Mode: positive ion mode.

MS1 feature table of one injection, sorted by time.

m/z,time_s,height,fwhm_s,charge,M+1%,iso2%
102.088,885,7.1e0,4,-,-,-
270.102,886,3.7e1,12,-,-,-
223.994,886,2.6e1,5,-,-,-
509.500,886,1.4e1,5,-,-,-
626.662,886,9.7e0,3,-,-,-
537.193,886,7.3e0,4,-,-,-
560.517,886,1.3e1,4,-,-,-
114.015,886,1.2e1,4,-,-,-
290.617,886,8.1e0,4,-,-,-
102.507,886,7.1e0,6,-,-,-
311.269,887,3.9e1,7,-,-,-
648.641,887,1.8e1,5,-,-,-
467.278,887,1.5e1,8,-,-,-
572.518,887,1.4e1,4,-,-,-
497.493,887,1.1e1,7,-,-,-
525.524,887,1.0e1,7,-,-,-
158.982,887,9.2e0,3,-,-,-
112.087,887,7.1e0,3,-,-,-
354.946,887,6.1e0,5,-,-,-
271.099,887,1.8e1,7,-,-,-
468.446,887,1.4e1,4,-,-,-
140.997,888,4.3e1,9,-,-,-
145.960,888,2.9e1,5,-,-,-
520.489,888,1.8e1,7,-,-,-
534.501,888,2.2e1,5,-,-,-
102.128,888,1.5e1,6,-,-,-
647.626,888,7.1e0,5,-,-,-
141.959,889,3.0e1,5,-,-,-
616.592,889,1.8e1,8,-,-,-
492.458,889,1.7e1,4,-,-,-
100.956,889,8.1e0,4,-,-,-
577.565,889,8.1e0,3,-,-,-
182.972,889,3.5e1,3,-,-,-
568.591,889,1.7e1,6,-,-,-
496.481,890,2.1e1,7,-,-,-
138.979,890,2.0e1,11,-,-,-
650.655,890,1.3e1,7,-,-,-
478.460,890,1.0e1,4,-,-,-
621.633,890,9.1e0,5,-,-,-
649.671,890,8.1e0,4,-,-,-
